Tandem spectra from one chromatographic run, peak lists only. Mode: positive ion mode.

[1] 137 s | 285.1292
25-100%: m/z 285.1300
5-25%: m/z 193.1210 264.0700
0-5%: m/z 81.0345 85.0219 116.9823 170.0680 190.0947 213.9958 228.0657 257.0797 271.0417 273.0851 283.1518

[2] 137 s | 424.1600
25-100%: m/z 162.0536
5-25%: m/z 139.1092 163.0581 424.1599
0-5%: m/z 93.0674 151.0398 151.1143 155.0913 157.1224 167.0314 178.0498 245.1227 370.1376 422.1571

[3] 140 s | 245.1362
25-100%: m/z 111.0440 245.1355
5-25%: m/z 101.0582 129.0548 141.0866 147.1169 169.0860 187.0946 223.0600 225.0565
0-5%: m/z 80.0619 121.1057 193.1177 229.0773

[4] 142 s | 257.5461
25-100%: m/z 98.9785 177.0067 189.0567 191.0233 201.0544 205.0484 207.0056 208.1433 227.0681 229.0501 243.0731 245.0414 246.0700 254.0443

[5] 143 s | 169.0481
25-100%: m/z 137.0206 169.0508
5-25%: m/z 78.9944 83.0450 110.0364 122.1029 125.0946 130.0082 150.0931 151.1106 157.0149

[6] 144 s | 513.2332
25-100%: m/z 247.1324 409.1833
5-25%: m/z 145.0991 161.0950 187.1088 189.0890 201.1246 219.1362 229.1200 248.1355 265.1421 391.1742 469.2007
0-5%: m/z 410.1830

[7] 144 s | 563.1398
25-100%: m/z 177.0534
5-25%: m/z 145.0274 178.0566 560.2301
0-5%: m/z 207.0620 208.0640 369.0842 433.1171 561.3250

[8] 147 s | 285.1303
25-100%: m/z 285.1273
5-25%: m/z 81.0694 111.0704 117.0677 121.1014 122.0074 147.0399 217.0453 232.0446 238.1081 252.0907 259.0724 272.0640 272.0894

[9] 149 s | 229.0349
25-100%: m/z 93.0683 98.9760 107.0845 119.0510 127.0350 146.1057 175.0367 177.0033 187.0371 191.0238 201.0414 213.0581 214.0519 216.0576

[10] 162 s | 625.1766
25-100%: m/z 317.0649
5-25%: m/z 318.0666 479.1193
0-5%: m/z 85.0273 147.0636 207.0635 302.0454 480.1225

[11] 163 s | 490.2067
25-100%: m/z 177.0529 178.0555 227.1646 328.1518 329.1567 490.2096
5-25%: m/z 121.1029 123.1145 127.0373 145.0478 146.0511 313.1091 473.1981 488.2222

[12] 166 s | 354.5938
25-100%: m/z 177.0548 303.0847 325.0789 334.0800 343.0842
5-25%: m/z 147.1159 181.1173 183.0000 219.0085 223.0456 237.0233 241.0426 302.1103 339.1176

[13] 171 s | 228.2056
25-100%: m/z 183.1475 228.2059
5-25%: m/z 135.1172 155.8761 156.1343 159.0477 175.0410 177.0108 183.1120 184.1556 187.0357 213.0547 214.0710 221.0828

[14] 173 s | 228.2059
25-100%: m/z 183.1499
5-25%: m/z 91.0373 123.1132 158.9981 169.0419 173.0973 175.1046 177.0059 184.1485 187.0392 201.0564 213.0555 221.0748 224.0353

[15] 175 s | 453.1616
25-100%: m/z 436.1351
5-25%: m/z 148.0915 191.0812 202.0844 209.1498 245.1254 265.1165 288.0852 305.1479 307.1322 349.1383 393.1226 437.1361 451.1373

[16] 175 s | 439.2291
25-100%: m/z 439.2311
0-5%: m/z 85.0271 105.0177 109.0296 127.0388 138.1356 155.1394 171.1346 203.0544 219.0646 289.0553 397.1065 397.1829 437.2163

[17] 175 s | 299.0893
25-100%: m/z 299.0881
5-25%: m/z 110.9777 151.0446 152.0641 158.9878 175.0541 180.0585 181.0805 197.0408 239.9647 290.0874 297.0799 297.1052 297.1629

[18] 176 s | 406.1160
25-100%: m/z 279.0891 297.0990 383.0982
5-25%: m/z 127.0374 235.1000 261.0828 298.1039 315.1113 384.1079
0-5%: m/z 191.0349 243.1471 269.1092 339.1083 351.1735

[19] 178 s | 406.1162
25-100%: m/z 279.0911 297.0997
5-25%: m/z 237.0810 269.1092 280.0928 298.1069 315.1104 383.1002
0-5%: m/z 139.1096 246.0509 251.0939 314.0519 315.0867 339.1104

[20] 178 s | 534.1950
25-100%: m/z 177.0519 206.0443 207.0480 516.1871 517.1911
5-25%: m/z 121.1031 145.0475 147.0816 147.1139 178.0455 179.0516 287.0570 532.2596 534.1945

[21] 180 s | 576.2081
25-100%: m/z 177.0528 313.1152 328.1518 329.1568 576.2064
5-25%: m/z 121.0636 247.1269 271.0565 271.1346 289.1421 331.1349 475.1629 573.2023 573.2426

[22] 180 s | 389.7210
25-100%: m/z 86.0941 389.7191
5-25%: m/z 111.0954 127.0359 141.1020 153.0110 171.0159 237.1252 254.1560 340.7070 354.2061 354.7010 375.7288 376.2223

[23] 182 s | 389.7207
25-100%: m/z 389.7235
5-25%: m/z 84.9888 105.0298 168.1104 181.0878 191.1088 203.0481 208.1085 261.0526 281.1004 299.1559 307.0843 377.6928 381.7183

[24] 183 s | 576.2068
25-100%: m/z 177.0541 328.1523 576.2070
5-25%: m/z 121.0621 127.0390 145.0262 178.0553 207.0598 329.1538 400.1560 573.2433
0-5%: m/z 152.1057 159.0321 208.0969

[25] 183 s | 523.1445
25-100%: m/z 175.0377 207.0638
5-25%: m/z 119.0483 147.0409 208.0686 219.1740 359.1116 369.1166
0-5%: m/z 121.0966 135.1152 145.0989 231.0522 298.0841 507.2176

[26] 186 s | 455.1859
25-100%: m/z 369.1505 455.1880
5-25%: m/z 209.1536 351.1441 370.1546
0-5%: m/z 109.0992 121.0635 160.9836 177.0530 191.1408 211.1660 273.1457 352.1447 453.1277

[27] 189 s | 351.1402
25-100%: m/z 247.1297 351.1389
5-25%: m/z 126.9985 248.1356 317.0595 349.1300
0-5%: m/z 110.9759 153.0152 204.8449 243.0956 285.0493 288.1628 314.1360 333.8149

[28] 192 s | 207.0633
25-100%: m/z 207.0652
5-25%: m/z 84.9578 147.0428 175.0391 179.0747 189.1637 202.9861
0-5%: m/z 121.0272 121.1033 123.0730 139.0736 146.0677

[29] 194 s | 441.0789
25-100%: m/z 441.0791
5-25%: m/z 105.0347
0-5%: m/z 149.0941 161.0578 191.0331 215.0220 312.1243 317.1817 338.0854 342.1399 397.1790 399.1454 439.1623 439.2254

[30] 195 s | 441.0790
25-100%: m/z 441.0781
5-25%: m/z 127.0362 135.1121 145.0471 177.0071 222.0052 265.1223 285.0623 338.0849 397.1740 403.0780 438.2332 439.1574 439.2256

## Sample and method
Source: Citrus sinensis
Instrument: maXis 4G
Preparation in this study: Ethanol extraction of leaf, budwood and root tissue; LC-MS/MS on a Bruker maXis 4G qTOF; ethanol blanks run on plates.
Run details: strain: Parson Brown scion; genotype: rootstock Sour Orange; setting: orchard grove; health: Survivor; material: Roots; extract: ethanol; disease rating: 2
Dataset: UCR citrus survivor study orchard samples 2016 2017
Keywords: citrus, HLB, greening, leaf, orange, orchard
